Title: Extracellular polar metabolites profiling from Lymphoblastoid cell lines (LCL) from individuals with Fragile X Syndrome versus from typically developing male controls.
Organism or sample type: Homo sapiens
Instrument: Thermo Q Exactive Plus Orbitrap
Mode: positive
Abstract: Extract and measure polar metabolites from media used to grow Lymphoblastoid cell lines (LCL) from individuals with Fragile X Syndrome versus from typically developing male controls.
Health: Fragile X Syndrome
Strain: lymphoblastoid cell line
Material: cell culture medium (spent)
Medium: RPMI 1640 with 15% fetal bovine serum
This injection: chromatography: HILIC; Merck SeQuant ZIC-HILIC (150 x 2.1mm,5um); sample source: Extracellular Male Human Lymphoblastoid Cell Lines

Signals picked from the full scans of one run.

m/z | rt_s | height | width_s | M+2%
253.164 | 146 | 4.0e5 | 7 | -
180.102 | 147 | 8.1e6 | 7 | -
184.060 | 147 | 3.0e6 | 6 | -
178.122 | 147 | 1.8e6 | 52 | -
281.095 | 147 | 1.3e6 | 6 | -
283.175 | 147 | 6.6e5 | 7 | -
300.201 | 147 | 5.0e5 | 7 | -
166.050 | 147 | 4.6e5 | 6 | -
573.237 | 149 | 8.5e6 | 6 | -
528.179 | 149 | 7.1e6 | 6 | 3
353.116 | 149 | 4.0e6 | 6 | -
104.107 | 149 | 2.0e6 | 22 | -
240.123 | 149 | 2.0e6 | 6 | -
550.161 | 149 | 1.6e6 | 6 | -
239.148 | 149 | 1.4e6 | 7 | -
302.196 | 149 | 1.2e6 | 6 | -
374.170 | 149 | 9.5e5 | 7 | -
454.109 | 149 | 7.3e5 | 6 | -
116.071 | 149 | 5.7e5 | 7 | -
209.138 | 149 | 5.3e5 | 6 | -
239.139 | 149 | 5.0e5 | 12 | -
202.086 | 149 | 4.6e5 | 6 | -
352.132 | 149 | 4.5e5 | 6 | -
204.113 | 149 | 4.4e5 | 7 | -
91.055 | 149 | 4.2e5 | 29 | -
279.091 | 149 | 4.1e5 | 7 | -
419.228 | 149 | 4.1e5 | 7 | -
274.107 | 149 | 4.1e5 | 6 | -
510.169 | 149 | 3.9e5 | 6 | -
104.107 | 153 | 1.9e6 | 25 | -
195.123 | 153 | 1.0e6 | 19 | -
88.076 | 155 | 5.3e6 | 22 | -
171.149 | 155 | 2.3e6 | 20 | -
144.982 | 155 | 1.7e6 | 6 | -
146.980 | 155 | 7.3e5 | 6 | -
178.123 | 158 | 2.5e6 | 10 | -
128.954 | 158 | 7.4e5 | 41 | -
73.077 | 159 | 1.3e6 | 177 | -
72.081 | 159 | 1.3e6 | 36 | -
74.097 | 161 | 5.2e6 | 25 | -
267.145 | 161 | 5.9e5 | 22 | -
160.076 | 162 | 6.2e5 | 12 | -
96.081 | 165 | 1.3e6 | 109 | -
111.092 | 168 | 3.4e6 | 48 | -
332.331 | 168 | 6.1e5 | 31 | -
96.081 | 174 | 1.2e6 | 17 | -
98.072 | 175 | 7.4e5 | 19 | -
100.076 | 175 | 5.3e5 | 20 | -
151.096 | 175 | 5.0e5 | 17 | -
171.149 | 177 | 2.2e6 | 20 | -
304.299 | 184 | 1.2e6 | 26 | -
118.086 | 188 | 8.6e5 | 49 | -
123.055 | 190 | 1.1e7 | 6 | -
190.050 | 193 | 5.4e5 | 23 | -
88.076 | 194 | 5.2e6 | 9 | -
355.063 | 194 | 1.9e6 | 15 | 5
202.180 | 194 | 8.3e5 | 22 | -
167.093 | 195 | 9.4e5 | 7 | -
123.055 | 198 | 3.0e7 | 12 | -
88.076 | 201 | 5.5e6 | 15 | -
178.122 | 203 | 4.3e6 | 45 | -
98.072 | 203 | 7.6e5 | 23 | -
167.093 | 204 | 2.2e6 | 13 | -
118.086 | 204 | 7.4e5 | 19 | -
178.122 | 207 | 3.9e6 | 26 | 1
171.149 | 211 | 2.4e6 | 23 | -
246.170 | 213 | 1.3e6 | 28 | -
170.081 | 214 | 1.8e6 | 4 | -
157.170 | 214 | 5.2e5 | 33 | -
137.046 | 217 | 4.5e5 | 6 | -
96.081 | 225 | 1.4e6 | 32 | -
88.076 | 226 | 5.9e6 | 13 | -
111.092 | 226 | 3.6e6 | 44 | -
118.086 | 226 | 7.3e5 | 46 | -
74.097 | 227 | 5.9e6 | 9 | -
170.073 | 227 | 4.9e5 | 16 | -
170.081 | 230 | 6.9e7 | 14 | -
152.070 | 230 | 1.2e7 | 16 | -
134.060 | 230 | 2.2e6 | 12 | -
124.076 | 230 | 5.6e5 | 14 | -
150.055 | 236 | 4.8e6 | 14 | -
168.065 | 236 | 3.8e6 | 14 | -
88.076 | 238 | 5.8e6 | 6 | -
150.112 | 239 | 5.7e5 | 22 | -
283.103 | 239 | 3.9e5 | 22 | -
98.072 | 240 | 8.6e5 | 12 | -
151.061 | 242 | 1.8e6 | 19 | -
96.081 | 242 | 1.4e6 | 25 | -
70.066 | 242 | 4.3e5 | 135 | -
312.130 | 246 | 3.8e5 | 20 | -
232.154 | 249 | 4.2e6 | 23 | 1
88.076 | 255 | 5.8e6 | 14 | -
111.092 | 255 | 3.2e6 | 14 | -
251.077 | 255 | 1.9e6 | 16 | -
335.105 | 256 | 5.6e6 | 32 | 4
137.046 | 256 | 3.2e6 | 16 | -
72.081 | 258 | 1.5e6 | 111 | -
87.092 | 258 | 6.9e5 | 174 | -
111.092 | 259 | 3.3e6 | 6 | -
159.092 | 259 | 8.8e5 | 36 | -
96.081 | 261 | 1.5e6 | 20 | -
112.051 | 265 | 1.5e6 | 14 | -
112.087 | 265 | 8.1e5 | 124 | -
257.128 | 265 | 4.6e5 | 57 | -
222.116 | 266 | 2.0e6 | 42 | -
242.099 | 269 | 6.0e5 | 23 | -
305.124 | 269 | 3.9e5 | 24 | -
375.098 | 271 | 2.6e6 | 29 | 5
410.119 | 271 | 7.7e5 | 24 | -
115.070 | 272 | 4.6e5 | 4 | -
220.118 | 274 | 2.1e7 | 23 | 1
353.116 | 275 | 3.4e7 | 32 | 4
88.076 | 275 | 5.8e6 | 7 | -
160.042 | 275 | 2.2e6 | 32 | -
202.107 | 275 | 1.4e6 | 29 | -
310.130 | 275 | 1.1e6 | 36 | -
126.066 | 275 | 4.4e5 | 23 | -
227.084 | 275 | 4.1e5 | 24 | -
114.037 | 275 | 3.9e5 | 32 | -
171.149 | 277 | 2.4e6 | 112 | -
245.095 | 277 | 2.2e6 | 21 | -
96.081 | 277 | 1.5e6 | 11 | -
114.111 | 277 | 4.1e5 | 23 | -
152.057 | 277 | 3.9e5 | 19 | -
198.087 | 278 | 3.1e7 | 24 | 1
180.077 | 278 | 1.4e6 | 24 | -
138.066 | 278 | 1.3e6 | 21 | -
290.123 | 278 | 7.3e5 | 17 | -
115.087 | 279 | 1.6e6 | 7 | -
70.066 | 279 | 5.2e5 | 11 | -
115.063 | 281 | 1.7e6 | 4 | -
114.059 | 281 | 3.8e5 | 13 | -
86.060 | 282 | 2.5e6 | 7 | -
466.175 | 282 | 1.9e6 | 16 | -
114.061 | 284 | 6.8e5 | 16 | 20
114.073 | 284 | 4.0e5 | 16 | -
309.126 | 285 | 7.5e6 | 36 | -
115.123 | 285 | 1.7e6 | 10 | -
263.121 | 285 | 1.4e6 | 42 | -
307.111 | 285 | 6.0e5 | 50 | -
114.066 | 287 | 2.3e8 | 16 | -
227.125 | 287 | 6.5e6 | 14 | 2
111.092 | 287 | 4.4e6 | 36 | -
120.081 | 287 | 2.7e6 | 6 | -
158.117 | 287 | 1.8e6 | 6 | -
73.077 | 287 | 1.1e6 | 47 | -
87.092 | 287 | 7.9e5 | 37 | -
231.149 | 287 | 4.5e5 | 34 | -
171.076 | 288 | 4.5e6 | 20 | -
115.063 | 288 | 2.4e6 | 14 | 3
166.072 | 288 | 1.6e6 | 21 | 6
114.070 | 289 | 1.4e6 | 14 | -
114.063 | 289 | 1.2e6 | 17 | -
146.081 | 289 | 1.1e6 | 10 | -
114.072 | 289 | 6.5e5 | 19 | -
103.054 | 291 | 8.3e5 | 6 | -
218.138 | 292 | 7.4e6 | 19 | 1
88.076 | 292 | 6.0e6 | 10 | -
136.048 | 292 | 1.4e6 | 14 | -
74.097 | 294 | 5.7e6 | 40 | -
86.060 | 294 | 5.3e6 | 20 | -
121.084 | 294 | 1.6e6 | 7 | -
146.081 | 294 | 1.2e6 | 13 | -
166.086 | 297 | 2.8e7 | 9 | -
158.117 | 297 | 1.8e7 | 9 | -
687.214 | 297 | 9.6e5 | 65 | -
112.051 | 297 | 6.5e5 | 10 | -
114.111 | 297 | 4.0e5 | 10 | -
120.081 | 298 | 2.8e7 | 13 | -
103.054 | 298 | 1.8e6 | 9 | -
144.081 | 298 | 5.1e5 | 13 | -
298.114 | 298 | 5.1e5 | 16 | -
149.060 | 298 | 4.4e5 | 16 | -
118.065 | 299 | 9.8e5 | 11 | -
158.117 | 301 | 2.1e7 | 10 | -
74.097 | 301 | 6.0e6 | 10 | -
111.092 | 301 | 4.0e6 | 13 | -
96.081 | 301 | 1.9e6 | 11 | -
95.061 | 301 | 7.1e5 | 24 | -
241.154 | 301 | 6.1e5 | 21 | -
88.076 | 302 | 6.6e6 | 10 | -
234.077 | 302 | 1.2e6 | 11 | 5
210.050 | 302 | 6.0e5 | 14 | -
250.050 | 302 | 3.9e5 | 11 | -
255.097 | 304 | 2.1e6 | 21 | -
141.066 | 305 | 4.2e6 | 23 | -
229.154 | 307 | 1.6e6 | 19 | -
118.086 | 308 | 7.4e5 | 63 | -
74.097 | 309 | 6.2e6 | 6 | -
115.123 | 309 | 2.1e6 | 24 | -
87.092 | 309 | 7.4e5 | 9 | -
128.953 | 309 | 4.0e5 | 16 | -
137.046 | 312 | 8.3e5 | 14 | -
112.051 | 314 | 2.4e7 | 17 | 1
74.097 | 314 | 6.2e6 | 10 | -
455.188 | 315 | 4.1e6 | 14 | 3
228.097 | 315 | 1.1e6 | 19 | -
144.102 | 317 | 2.6e6 | 6 | -
132.102 | 318 | 9.2e6 | 6 | -
74.097 | 319 | 5.6e6 | 6 | -
250.079 | 319 | 8.6e5 | 24 | -
111.092 | 321 | 3.4e6 | 16 | -
115.123 | 321 | 2.2e6 | 9 | -
178.086 | 322 | 4.4e5 | 30 | -
144.102 | 324 | 7.7e6 | 7 | -
96.081 | 324 | 1.7e6 | 6 | -
148.097 | 324 | 4.3e5 | 16 | -
132.102 | 325 | 5.6e7 | 7 | -
126.066 | 325 | 6.9e5 | 16 | -
209.092 | 325 | 4.7e5 | 14 | -
687.214 | 327 | 1.2e6 | 19 | 13
335.105 | 328 | 5.0e6 | 16 | 5
145.105 | 328 | 6.7e5 | 16 | -
270.074 | 328 | 4.7e5 | 30 | -
76.076 | 328 | 4.5e5 | 6 | -
86.097 | 329 | 3.3e7 | 7 | -
158.081 | 329 | 6.7e5 | 14 | -
132.096 | 329 | 4.6e5 | 13 | -
86.097 | 331 | 3.0e7 | 11 | -
96.081 | 331 | 1.7e6 | 10 | -
245.149 | 331 | 4.2e5 | 17 | -
219.097 | 332 | 4.3e5 | 16 | -
111.092 | 334 | 3.3e6 | 10 | -
76.076 | 337 | 2.5e6 | 11 | -
202.118 | 337 | 8.9e5 | 17 | -
70.066 | 337 | 5.5e5 | 44 | -
241.079 | 337 | 4.3e5 | 14 | -
171.113 | 338 | 2.1e6 | 56 | -
72.081 | 338 | 2.0e6 | 58 | -
84.081 | 338 | 1.1e6 | 9 | -
133.105 | 339 | 5.2e6 | 17 | -
130.086 | 339 | 5.2e6 | 9 | -
119.090 | 339 | 3.6e6 | 6 | -
111.092 | 341 | 3.2e6 | 16 | -
84.045 | 341 | 1.1e6 | 10 | -
174.014 | 341 | 1.0e6 | 23 | -
132.097 | 341 | 5.8e5 | 21 | -
86.097 | 342 | 7.0e7 | 7 | -
204.123 | 342 | 1.4e7 | 16 | 1
130.050 | 342 | 4.6e6 | 11 | 2
140.068 | 342 | 4.2e6 | 17 | -
141.066 | 342 | 4.5e5 | 16 | -
132.102 | 344 | 1.0e8 | 16 | -
130.159 | 344 | 5.8e6 | 21 | -
115.123 | 344 | 2.4e6 | 26 | -
84.081 | 344 | 1.4e6 | 10 | 10
137.046 | 344 | 9.7e5 | 16 | -
291.069 | 344 | 8.7e5 | 17 | -
106.086 | 344 | 7.4e5 | 11 | -
86.097 | 345 | 7.8e7 | 10 | -
104.071 | 345 | 7.7e5 | 41 | -
319.115 | 345 | 5.1e5 | 10 | -
193.154 | 345 | 4.3e5 | 10 | -
133.105 | 346 | 7.2e6 | 8 | -
118.073 | 346 | 5.2e5 | 8 | -
80.050 | 346 | 4.8e5 | 18 | -
173.128 | 346 | 4.5e5 | 11 | -
257.147 | 348 | 4.4e6 | 16 | -
118.082 | 348 | 2.7e6 | 7 | -
130.050 | 348 | 2.3e6 | 6 | -
235.165 | 348 | 2.0e6 | 13 | -
118.092 | 348 | 1.3e6 | 14 | -
119.084 | 348 | 1.2e6 | 11 | -
118.079 | 348 | 7.1e5 | 7 | -
118.045 | 348 | 4.3e5 | 16 | -
104.053 | 349 | 3.1e6 | 7 | 6
133.032 | 351 | 9.9e6 | 14 | 5
102.055 | 351 | 5.9e5 | 14 | -
118.086 | 352 | 4.2e8 | 17 | -
119.090 | 352 | 2.4e7 | 17 | 1
150.058 | 352 | 2.0e7 | 14 | 4
234.077 | 352 | 1.8e6 | 36 | -
146.060 | 352 | 5.0e5 | 17 | -
156.042 | 354 | 1.5e6 | 24 | -
273.121 | 354 | 4.6e5 | 16 | -
188.070 | 355 | 8.3e6 | 16 | -
205.097 | 355 | 4.5e6 | 16 | -
319.295 | 355 | 6.9e5 | 17 | -
141.138 | 355 | 6.6e5 | 77 | -
250.051 | 355 | 5.5e5 | 34 | -
118.093 | 355 | 4.8e5 | 17 | -
74.097 | 356 | 7.2e6 | 17 | -
104.053 | 356 | 2.6e6 | 7 | -
171.149 | 358 | 2.5e6 | 217 | -
87.092 | 358 | 8.8e5 | 46 | -
144.982 | 358 | 4.0e5 | 20 | -
174.124 | 359 | 1.8e6 | 16 | -
70.066 | 359 | 6.5e5 | 40 | -
148.043 | 359 | 4.8e5 | 16 | -
196.097 | 359 | 4.6e5 | 14 | -
126.066 | 359 | 4.0e5 | 17 | -
88.076 | 361 | 7.4e6 | 23 | -
115.123 | 361 | 2.9e6 | 10 | -
208.118 | 362 | 4.0e5 | 20 | -
112.051 | 364 | 6.5e5 | 9 | -
139.050 | 364 | 4.7e5 | 19 | -
129.066 | 365 | 1.1e6 | 13 | -
147.076 | 366 | 5.9e5 | 16 | -
74.097 | 368 | 7.9e6 | 20 | -
88.076 | 368 | 7.0e6 | 9 | -
111.092 | 368 | 4.1e6 | 19 | -
115.123 | 368 | 3.2e6 | 38 | -
96.081 | 368 | 2.2e6 | 43 | -
171.113 | 368 | 1.9e6 | 16 | -
138.055 | 368 | 1.1e6 | 14 | -
87.092 | 368 | 8.8e5 | 16 | -
104.071 | 368 | 5.5e5 | 10 | -
228.098 | 369 | 1.4e6 | 16 | -
112.051 | 369 | 9.7e5 | 13 | -
141.138 | 369 | 5.8e5 | 13 | -
204.087 | 369 | 3.8e5 | 23 | -
111.092 | 374 | 4.0e6 | 6 | -
114.091 | 374 | 1.1e6 | 218 | -
282.119 | 377 | 8.8e5 | 14 | -
128.954 | 377 | 6.5e5 | 40 | -
156.990 | 378 | 1.3e6 | 91 | -
182.048 | 378 | 5.1e5 | 14 | -
170.117 | 378 | 4.0e5 | 16 | -
204.134 | 380 | 6.6e6 | 16 | 1
104.071 | 380 | 5.2e6 | 7 | -
72.081 | 382 | 3.5e6 | 43 | -
148.097 | 382 | 1.4e6 | 16 | -
141.138 | 382 | 5.9e5 | 6 | -
74.097 | 384 | 8.0e6 | 19 | -
111.092 | 384 | 4.1e6 | 25 | -
73.077 | 384 | 5.8e5 | 56 | -
158.129 | 384 | 4.0e5 | 19 | -
72.081 | 387 | 8.0e6 | 4 | -
158.986 | 387 | 5.4e5 | 86 | -
194.102 | 390 | 2.0e6 | 17 | -
130.086 | 390 | 8.1e5 | 22 | -
244.079 | 390 | 5.1e5 | 35 | -
72.081 | 391 | 1.0e7 | 7 | -
176.092 | 391 | 9.6e5 | 17 | -
88.076 | 393 | 7.1e6 | 12 | -
74.097 | 393 | 6.9e6 | 7 | -
171.113 | 393 | 1.9e6 | 194 | -
141.138 | 393 | 6.3e5 | 10 | -
129.102 | 394 | 1.4e6 | 12 | -
100.112 | 394 | 5.7e5 | 258 | -
117.074 | 395 | 1.2e6 | 4 | -
90.092 | 395 | 1.1e6 | 12 | -
72.081 | 398 | 1.1e7 | 12 | -
113.108 | 398 | 8.8e6 | 358 | -
74.097 | 398 | 8.1e6 | 23 | -
70.066 | 398 | 4.9e6 | 6 | -
88.076 | 400 | 6.9e6 | 6 | -
96.081 | 400 | 2.2e6 | 9 | -
87.092 | 400 | 8.2e5 | 23 | -
168.069 | 401 | 5.8e5 | 42 | -
115.123 | 404 | 2.5e6 | 13 | -
116.064 | 404 | 8.1e5 | 16 | -
130.086 | 405 | 7.7e5 | 13 | -
156.102 | 405 | 4.7e5 | 17 | -
71.069 | 407 | 2.0e6 | 7 | -
160.034 | 407 | 8.0e5 | 17 | -
138.052 | 407 | 6.5e5 | 16 | -
96.081 | 408 | 2.0e6 | 11 | -
117.068 | 408 | 1.6e6 | 14 | -
116.071 | 410 | 4.1e8 | 16 | -
70.066 | 410 | 3.0e7 | 10 | -
234.077 | 410 | 2.7e6 | 42 | 6
71.069 | 410 | 2.2e6 | 10 | -
203.139 | 410 | 1.9e6 | 14 | -
245.149 | 410 | 4.4e5 | 16 | -
189.123 | 411 | 5.6e5 | 16 | -
117.077 | 411 | 4.2e5 | 14 | -
157.097 | 413 | 1.1e6 | 14 | -
91.055 | 413 | 5.8e5 | 13 | -
170.092 | 414 | 1.2e7 | 16 | -
136.076 | 414 | 3.4e6 | 16 | -
158.092 | 414 | 3.2e6 | 14 | 4
123.044 | 414 | 1.4e6 | 16 | -
250.051 | 414 | 1.3e6 | 23 | -
119.049 | 414 | 8.5e5 | 16 | -
147.044 | 414 | 7.6e5 | 14 | -
241.154 | 414 | 6.3e5 | 14 | -
70.066 | 416 | 1.6e7 | 9 | -
182.081 | 416 | 8.2e6 | 16 | -
165.054 | 416 | 3.0e6 | 16 | -
226.045 | 417 | 6.3e5 | 14 | -
88.076 | 418 | 7.1e6 | 10 | -
122.081 | 418 | 4.6e5 | 7 | -
125.071 | 420 | 8.3e5 | 20 | -
159.149 | 420 | 5.5e5 | 360 | -
96.081 | 421 | 2.3e6 | 22 | -
148.097 | 421 | 1.7e6 | 19 | 3
98.097 | 421 | 7.2e5 | 175 | -
141.138 | 421 | 6.4e5 | 29 | -
75.100 | 421 | 4.4e5 | 40 | -
100.076 | 423 | 5.2e5 | 17 | -
146.081 | 424 | 2.5e6 | 14 | -
128.954 | 424 | 4.1e5 | 13 | -
229.154 | 426 | 2.3e6 | 16 | -
74.097 | 427 | 8.5e6 | 10 | -
115.123 | 427 | 3.4e6 | 78 | -
122.081 | 427 | 9.7e5 | 10 | -
141.138 | 427 | 6.0e5 | 6 | -
203.052 | 429 | 1.7e6 | 10 | -
256.081 | 431 | 6.2e5 | 12 | -
